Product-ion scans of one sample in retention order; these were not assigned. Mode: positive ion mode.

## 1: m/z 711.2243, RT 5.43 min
336.1194	11
337.1249	7
370.0606	3
388.0688	3
398.0916	67
399.0959	12
416.1008	100
417.1060	24
418.1048	5

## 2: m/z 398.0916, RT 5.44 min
84.9613	6
123.0784	8
133.9724	12
175.9828	8
212.1092	6
228.8982	7
237.9254	7
240.0738	7
258.0802	24
268.0948	23
276.0919	27
277.0942	8
280.0648	19
285.9516	5
294.1016	19
295.1025	6
298.0762	30
299.0794	6
308.0896	5
315.0869	7
316.0859	88
317.0944	15
328.0854	16
329.0887	8
334.0600	8
334.0967	100
335.1013	10
336.1147	24
344.0804	8
346.0945	21
352.1092	10
362.0831	10
370.0618	20
388.0712	17
389.0772	12
398.0917	65

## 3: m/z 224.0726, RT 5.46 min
84.9622	20
84.9949	22
88.9522	24
90.9464	20
97.9679	15
103.0079	42
108.9728	23
113.9404	18
113.9623	100
114.9530	30
116.9743	25
119.9927	23
124.1097	31
124.9675	27
127.9750	18
130.9707	29
131.9701	47
131.9948	25
141.9565	22
155.9709	47
156.9870	18
158.9690	24
159.9484	18
177.9632	35
184.1109	34
184.9173	23
187.8809	39
198.9698	21
200.0421	25
207.0318	19
210.9490	18
212.1102	31
213.1155	30
215.0648	18
219.8782	23
222.1513	24

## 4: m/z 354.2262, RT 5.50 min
101.9522	11
126.1004	13
133.0658	13
150.8991	12
153.0199	11
178.8925	28
180.8931	14
193.0200	12
195.0008	13
210.0476	12
210.8785	13
213.9993	15
218.9935	11
223.8754	14
240.0700	23
241.1153	12
242.1035	13
268.0985	100
269.1052	26
291.9857	15
294.0988	10
298.0795	37
305.0796	12
314.0838	24
315.0898	19
316.0787	21
317.0870	17
319.0900	12
320.0944	14
326.1143	16
328.1092	16
333.1072	13
334.1005	38
342.1139	12
346.9932	11
351.0991	14

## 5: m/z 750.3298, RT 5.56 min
136.9177	5
188.9183	5
201.0769	5
207.1063	7
305.1110	4
308.0938	5
318.8367	5
325.0010	3
334.0946	3
336.1219	100
337.1266	27
349.0436	4
390.4588	6
400.8372	3
406.9950	5
408.1118	5
421.9060	4
437.1933	22
438.1992	4
445.9557	6
508.0947	4
521.0038	7
553.7299	4
583.9713	5
600.0292	5
602.0231	6
613.7872	4
615.9129	4
617.0193	4
622.6945	5
630.1744	3
650.8255	6
656.2997	4
673.8094	5
708.9818	3
711.9106	3

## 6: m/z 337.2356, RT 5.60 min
84.9383	23
100.9350	39
117.9579	25
129.0495	33
135.9525	27
165.0484	30
173.0146	49
181.9317	33
186.9231	29
188.9151	32
189.0545	48
194.0529	20
197.8900	36
211.9247	42
224.8648	23
226.2226	30
229.1127	34
231.0146	20
233.0706	20
239.8336	21
241.8740	24
251.1272	31
256.8608	26
259.0910	21
259.8918	27
281.0748	19
286.1273	28
287.1131	28
288.1198	26
294.8993	33
296.1902	30
308.0849	100
309.0993	25
313.1956	28
331.2196	66
333.1171	30

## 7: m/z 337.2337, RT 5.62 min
97.1032	33
119.0349	25
133.9706	22
150.9264	20
176.0261	24
180.9322	21
192.9394	16
209.8686	28
218.8663	28
221.8634	30
224.0002	27
225.0215	19
226.8501	24
237.8609	19
250.9367	26
253.8950	24
256.9206	25
261.8683	18
263.0758	29
264.9677	15
267.8743	25
269.0246	23
276.8790	42
288.2290	16
293.8243	25
297.8715	25
298.9139	21
298.9484	24
302.9407	25
308.0856	100
308.9440	28
310.8646	27
311.9115	23
313.2038	28
334.1575	43
337.2295	17

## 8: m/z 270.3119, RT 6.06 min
83.0849	12
84.0785	18
84.9577	9
102.1246	30
103.1362	16
109.0051	9
118.9981	12
143.0026	14
147.0789	16
148.1033	16
154.9816	16
172.9322	16
183.0908	16
184.2052	22
186.2236	100
186.8340	15
187.2239	25
192.9121	18
199.0481	17
200.8596	12
212.1098	18
225.0499	13
235.0653	15
243.1281	14
254.2601	14
260.1084	15
263.0597	15

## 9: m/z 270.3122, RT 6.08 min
84.9627	12
113.0423	6
113.9626	4
114.9443	5
121.1034	5
158.9747	6
160.9215	6
165.9152	6
174.8960	5
184.1119	13
184.2092	6
186.1166	6
186.2183	16
186.9947	8
187.2249	8
188.2289	9
198.9529	9
201.8691	5
202.8760	5
203.8733	4
207.0268	3
213.9172	7
222.8959	5
223.9065	7
230.2472	8
235.0734	8
270.3150	100

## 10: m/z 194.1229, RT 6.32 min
81.0346	10
83.9398	7
85.9450	7
95.0614	8
95.8966	9
104.9561	7
105.9530	8
107.0487	72
109.0545	9
111.9233	8
118.9454	10
121.1045	15
124.9648	7
135.0439	100
136.0405	10
139.9865	15
140.9479	10
151.0883	12
152.8880	10
153.9401	9
163.0376	6
183.9095	9

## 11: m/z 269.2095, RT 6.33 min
81.0714	21
144.0569	17
158.1083	21
172.9987	15
174.8990	40
186.2228	100
187.2236	18
210.0771	21
222.1401	44
235.0666	22
241.0998	23
243.1524	19
245.1169	23

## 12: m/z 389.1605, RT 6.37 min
91.0533	36
97.0660	9
149.0217	16
160.0829	10
163.1494	13
166.0567	11
167.0316	9
167.0831	13
176.9379	13
177.0113	9
184.8895	19
205.1263	9
211.0208	39
213.0185	8
215.0551	9
229.0316	63
229.1917	11
230.0394	19
231.0279	10
243.2015	9
246.9883	16
247.0477	100
248.0426	20
253.0744	19
269.0592	9
286.1124	9
287.0581	53
293.0538	10
305.0631	45
306.0665	10
308.8006	9
323.0731	47
324.0819	9
325.0456	9
342.7498	15
371.2341	9

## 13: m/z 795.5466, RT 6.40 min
120.9883	8
133.9710	5
135.9722	8
216.9226	6
267.0949	9
326.8922	9
343.0513	8
402.0193	7
425.1692	5
437.6571	7
511.2585	5
534.8375	6
592.9606	6
602.0244	7
628.1085	5
640.9987	5
686.1256	7
727.3795	5
795.5418	100

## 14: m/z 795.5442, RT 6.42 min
90.9754	7
95.0122	4
115.9593	11
116.9637	5
119.9526	4
178.0071	6
198.0322	5
202.9958	5
207.0814	6
247.0992	3
252.0059	6
311.1488	8
315.1520	4
380.0422	6
385.1692	5
390.7910	4
398.8260	4
479.8306	5
493.7549	4
521.2860	5
540.1923	3
548.0311	6
560.4250	5
565.0092	4
565.1747	4
625.1725	3
629.6623	3
662.7239	3
684.0084	3
684.9705	3
721.8661	3
727.0062	7
733.0511	5
762.0749	4
795.5464	100

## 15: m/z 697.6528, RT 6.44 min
113.0587	7
151.0772	10
185.1310	10
238.8465	5
267.0642	12
287.0382	10
302.8786	7
314.7516	12
329.1209	9
336.7984	16
359.1001	12
360.3228	100
361.3242	14
361.7716	12
363.1326	10
396.8426	9
431.7024	8
439.2989	10
496.0771	11
501.9121	8
537.3286	5
552.0750	5
591.0677	7
601.9327	7
643.0038	8
662.2255	17
671.3485	5
695.1064	6

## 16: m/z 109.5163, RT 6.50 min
75.9351	8
79.9964	8
80.9413	9
85.9414	6
87.9279	5
88.0045	58
92.9860	6
97.0100	100
97.9545	14
98.9619	33
99.9488	8
102.9538	5
104.9469	9
106.0151	17

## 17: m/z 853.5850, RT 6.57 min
117.9615	5
145.0038	6
301.1454	10
387.1536	6
388.8365	4
411.0896	4
411.1244	5
437.1953	5
442.9827	7
450.9907	7
480.8480	5
521.7379	3
552.1016	3
588.8998	4
642.8224	5
649.9132	4
702.5644	3
705.9263	4
742.5710	3
748.2343	4
756.5295	3
764.8317	4
770.6902	5
785.4318	4
831.9360	3
853.5831	100

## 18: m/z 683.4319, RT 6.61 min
123.0396	9
154.9697	8
162.9096	12
169.0487	9
216.0819	11
235.1274	7
238.8704	8
246.0601	9
262.9187	5
269.1268	7
277.8283	7
287.8103	8
306.1757	7
310.8299	6
315.1984	10
317.8377	9
322.2450	8
337.9903	9
359.0149	5
371.1788	8
379.2385	8
383.2309	6
389.1422	12
408.7747	6
441.1238	7
441.3169	6
448.2429	5
482.2669	5
505.1985	9
527.6151	6
531.0574	5
565.1819	6
584.2912	6
645.0106	9
681.0227	6
683.4367	100

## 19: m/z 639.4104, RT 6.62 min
111.0404	4
132.9938	7
195.0085	5
209.9776	5
221.1169	5
224.1592	4
252.1309	3
258.2112	3
285.8168	4
300.9005	3
301.1421	5
302.8121	3
320.9442	5
328.0530	3
336.1181	3
342.8066	3
351.8160	4
360.3228	5
367.8581	4
369.0878	4
395.7654	3
418.9813	4
431.3211	3
437.1873	5
442.9940	4
460.9839	4
495.1791	5
502.9568	3
542.9834	5
585.2568	4
597.9872	4
601.1862	5
636.4860	4
637.1063	5
637.8433	5
639.4026	100

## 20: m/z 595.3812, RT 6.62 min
97.0674	6
140.0675	6
156.9454	6
161.0390	5
226.9573	5
233.0793	4
249.1790	3
252.9134	5
280.8741	5
282.0459	4
284.2699	5
298.3515	4
308.9164	6
311.2274	4
320.8420	3
341.2435	4
384.7407	5
389.8537	3
391.0901	4
397.0181	3
405.1485	4
419.2690	4
441.1340	4
453.0437	3
456.2473	6
484.7015	6
487.1323	5
506.4417	3
565.4974	4
593.0743	5
593.3751	5
593.4053	5
595.3813	100

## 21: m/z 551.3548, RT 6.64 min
78.9851	6
127.0384	5
151.0581	5
163.1120	5
171.0618	6
184.8870	20
209.8740	5
239.1695	6
239.9279	4
251.1348	5
253.0319	7
269.0434	6
280.8615	5
284.8151	4
303.0785	5
325.0952	5
336.7443	6
345.8464	4
381.2849	4
383.9821	5
393.2412	6
394.3013	5
411.2884	6
421.8655	4
457.8479	6
483.2564	9
490.9981	5
503.1126	4
518.1265	3
530.4830	6
531.4844	3
551.3533	100

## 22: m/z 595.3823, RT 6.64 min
87.0465	9
128.9507	5
177.0126	8
216.0931	12
221.1125	5
255.9062	4
273.0738	9
278.2263	7
288.8326	5
288.9559	4
293.2105	4
299.0691	7
305.9955	7
323.2627	6
323.9213	7
336.1119	8
340.3563	10
341.1555	5
361.2731	6
391.0089	10
406.7477	7
411.1125	6
460.2345	10
507.2780	4
524.3488	6
551.1629	4
593.3783	6
595.3774	100

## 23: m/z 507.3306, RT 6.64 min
82.9464	7
117.9618	9
127.0370	8
148.9712	8
153.0507	5
155.0687	8
184.8869	9
195.0752	6
213.0591	6
260.1155	8
264.0398	6
271.1984	10
275.1740	6
281.1404	6
283.2660	7
287.1443	11
291.9983	5
303.7933	6
368.1206	7
396.7491	6
400.8371	11
448.2274	4
504.3660	4
504.4446	6
507.3264	100

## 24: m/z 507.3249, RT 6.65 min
133.0846	9
135.9702	11
140.0651	12
177.0022	10
192.8676	9
195.0067	15
209.0862	13
227.9141	9
232.8895	16
246.9351	12
249.0048	12
257.1310	8
258.0737	13
270.2062	14
272.8764	8
301.8070	11
323.1161	16
339.2224	14
346.7957	12
360.3405	7
365.0280	11
414.7777	12
449.7806	12
505.2841	13
505.3332	9
507.3270	100

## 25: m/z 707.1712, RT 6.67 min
91.0576	7
165.0536	5
225.0652	5
227.0236	6
243.9400	6
263.9424	6
264.9145	7
280.8405	9
295.8309	4
310.8653	4
343.2247	7
358.6896	6
372.7784	5
404.6659	4
415.0328	7
431.8062	7
432.8337	6
437.1844	4
456.7493	5
470.7774	5
488.3306	3
494.0351	8
505.8969	8
541.1734	6
613.0361	5
635.9707	4
649.9476	6
697.5143	9
707.1689	100

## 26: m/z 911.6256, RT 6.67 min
123.0445	11
143.0149	7
175.1404	13
190.9157	8
213.1398	8
236.9083	8
240.8311	6
251.0924	8
353.1634	6
412.2291	6
437.1898	7
447.3139	6
461.3221	6
464.9302	9
495.2803	8
502.0709	5
519.0296	7
563.2374	8
579.0643	11
589.7316	9
612.1530	10
633.0286	6
691.0237	8
704.2346	7
727.3573	6
805.6927	7
816.3542	6
834.3929	7
838.4623	8
848.3777	12
848.8624	7
863.3528	9
872.9489	7
889.9142	8
908.3284	6
911.6232	100

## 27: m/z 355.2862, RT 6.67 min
77.0054	17
78.9848	12
81.0029	11
91.0204	9
96.9953	15
97.0112	10
97.0988	13
100.0260	11
109.0112	9
115.0571	8
115.9626	10
119.0512	8
123.0443	10
127.0916	11
128.9758	9
129.0742	9
137.0603	9
145.0674	8
149.0659	8
151.0777	11
155.0876	11
157.1104	9
167.9993	10
201.0194	9
241.0616	13
297.0723	10
313.2132	9
315.2761	8
315.8137	9
319.2587	8
327.1963	7
330.8816	9
353.2323	9
353.2592	8
353.2817	8
355.2813	100

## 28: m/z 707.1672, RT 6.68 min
102.0688	11
153.0621	8
162.9054	7
226.0397	9
259.1615	7
262.8108	6
267.0822	7
270.8080	5
280.8906	6
306.8959	9
312.1171	7
312.8457	7
321.2454	7
355.7550	12
356.0764	7
357.0615	5
358.3646	7
361.0479	7
391.7235	6
407.7431	8
415.0415	5
417.7012	7
443.1840	10
447.1216	7
489.2496	6
507.1226	7
518.1635	7
530.7792	6
531.4142	7
582.5938	7
590.5718	5
621.2910	7
650.4586	7
696.6531	7
697.0729	6
707.1664	100

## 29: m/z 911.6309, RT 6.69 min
117.9589	9
118.9592	11
140.9873	12
164.0444	8
184.8827	7
225.1617	6
242.8580	12
301.9749	7
312.2600	6
312.8901	8
326.9150	8
338.9071	10
343.2176	6
370.9011	6
382.9962	8
387.7465	9
387.8954	8
410.8625	10
433.2956	6
435.0977	7
474.9966	8
479.1948	8
499.0116	6
514.8926	6
554.1354	9
563.2871	7
575.7094	8
632.9998	7
668.5811	7
681.6262	7
697.0940	7
748.9777	8
827.9357	8
830.8893	7
891.7593	6
911.6277	100

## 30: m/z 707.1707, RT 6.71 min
137.0900	2
173.0087	2
185.8930	1
224.0669	1
225.0408	3
240.1129	1
262.9450	1
263.0760	2
268.0050	2
280.0140	2
281.1871	2
291.2224	2
299.0567	2
300.0716	1
302.0575	4
321.2465	2
325.9825	2
338.8546	2
342.0273	2
355.0696	3
355.2820	2
357.0685	2
361.0211	4
367.2155	1
372.0922	2
373.1002	2
388.7851	2
473.6981	2
497.2328	1
505.7285	1
538.2686	2
613.0491	2
638.5689	1
691.1666	2
692.2743	1
707.1690	100

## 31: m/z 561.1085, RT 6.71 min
132.9858	35
146.9164	37
181.0135	36
184.8672	22
185.1317	31
208.9135	37
222.8687	33
223.0553	33
242.8482	44
248.0465	37
263.1767	51
312.3043	29
315.1914	52
321.1089	35
352.2815	43
358.7442	27
385.7352	37
428.0459	35
437.7260	35
438.2149	39
455.2091	24
480.4056	30
500.7620	33
542.3951	42
558.4559	36
559.5252	41
561.1105	100

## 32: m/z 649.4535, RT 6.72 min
124.9676	10
142.9867	11
156.9627	13
174.9698	30
184.8852	18
203.0662	10
226.9441	9
231.9332	11
242.8451	10
245.8406	10
248.8693	9
251.0889	7
252.8730	10
252.9794	10
268.8169	8
284.8178	20
299.0108	9
305.1303	7
324.9636	5
336.8383	13
352.8213	5
358.7430	9
359.0291	8
360.0301	9
445.1273	12
449.3274	8
455.9304	8
523.6320	9
579.2289	18
608.1441	6
630.0448	9
630.5402	8
647.5610	19
649.4542	100

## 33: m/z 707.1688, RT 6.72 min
83.0615	2
91.0523	2
162.9052	1
202.9951	2
225.0640	3
227.0473	1
229.0166	1
283.0555	2
284.8077	1
296.8658	1
297.0823	1
299.1193	1
322.1573	1
323.1133	1
342.0107	1
343.1272	1
343.2200	1
345.9798	1
356.0647	2
357.0669	3
358.2939	1
360.0323	2
361.0229	2
389.2961	3
433.0752	1
439.2535	1
449.3093	1
452.7021	1
474.7160	1
589.1408	1
606.3511	1
690.6052	1
692.0779	1
692.5411	1
705.4681	1
707.1680	100

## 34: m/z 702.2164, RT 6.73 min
146.0884	12
149.0484	22
167.0520	12
184.8890	16
207.0324	10
223.0629	53
224.0589	20
225.0496	12
226.0723	12
281.0491	11
285.0100	52
286.0095	19
287.0198	15
297.0841	20
298.0774	21
299.0617	27
299.0945	14
301.0531	12
326.8037	9
341.0158	36
355.0712	100
356.0657	14
357.0641	20
358.0639	16
359.0288	17
360.0229	47
360.3246	17
361.0357	11
362.0168	13
364.2370	11
371.1039	25
373.0899	17
416.8005	12
429.0738	19
445.1200	11
494.9963	10

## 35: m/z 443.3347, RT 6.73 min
149.1328	10
172.0103	8
184.8877	8
186.9803	5
191.8617	5
198.0398	10
199.0570	11
217.8572	7
261.0587	7
282.8382	9
283.2658	9
287.0863	13
295.0335	5
353.1536	8
359.0356	23
360.0259	6
377.2446	5
398.2445	11
403.2718	8
406.8827	5
441.2257	10
443.3316	100

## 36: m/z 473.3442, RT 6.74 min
134.0899	9
137.9514	5
145.0792	6
165.1233	7
196.9218	9
209.0778	6
213.0583	19
227.2326	5
234.7762	5
237.1127	5
239.1161	4
242.0824	5
246.9971	3
251.1239	7
289.0792	6
314.7573	5
317.2892	5
346.8081	4
363.1747	6
363.3221	8
385.2069	5
425.2647	3
471.2859	6
471.3197	9
473.3428	100

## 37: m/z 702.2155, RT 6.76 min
119.9554	20
149.0445	41
223.0605	43
225.0421	23
227.0165	17
229.1019	16
249.8920	16
281.0537	43
282.0490	28
285.0099	66
296.9941	18
299.0184	16
299.0631	24
300.0641	19
308.1952	15
315.1898	16
323.0806	21
332.8441	16
341.0164	27
343.0022	17
346.7593	16
355.0674	100
356.0719	23
359.0213	39
361.0403	16
364.1435	18
371.1078	32
372.9947	20
374.8151	20
401.8723	17
407.9095	19
408.9261	17
411.7014	15
429.0820	41
430.0946	18
559.3327	16

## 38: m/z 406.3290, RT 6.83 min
95.0866	8
129.0143	8
156.9990	9
168.9931	13
194.9721	8
196.9633	9
229.0757	9
229.1948	9
258.7203	7
266.1750	6
283.1948	9
284.9726	11
293.1328	11
348.2182	8
359.1701	10
406.3315	100

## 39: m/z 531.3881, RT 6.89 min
80.9478	9
158.9610	9
169.0291	7
184.8913	25
185.8884	25
186.8889	9
187.0122	10
193.8850	10
204.8868	8
209.0237	7
223.1027	8
232.0704	6
240.0625	6
244.8463	9
244.9386	9
249.1096	9
261.9386	8
270.9445	7
283.2622	43
284.2492	10
289.2728	8
294.8678	8
302.9053	9
311.2911	7
314.8968	7
328.0390	7
350.8187	12
361.7916	7
391.1930	8
414.8354	7
419.7605	7
429.3092	7
467.3752	7
469.3411	7
515.3347	10
531.3882	100

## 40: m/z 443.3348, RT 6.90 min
90.9753	6
128.9501	13
184.8876	17
187.0261	4
239.1082	6
247.1808	8
250.0576	6
262.8871	6
267.0341	4
275.8421	7
282.2758	7
307.0793	4
322.8288	7
331.8176	3
343.1231	6
374.2710	4
376.7558	3
378.2628	6
399.2990	3
404.2454	5
441.3627	5
443.3359	100

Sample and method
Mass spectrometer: maXis
Preparation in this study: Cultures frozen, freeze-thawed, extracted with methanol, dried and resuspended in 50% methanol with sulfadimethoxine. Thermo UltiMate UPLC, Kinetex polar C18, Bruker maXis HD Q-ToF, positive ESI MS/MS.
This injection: method: polar C18 reverse phase, positive ESI, maXis Q-ToF; run type: pooled QC
Study: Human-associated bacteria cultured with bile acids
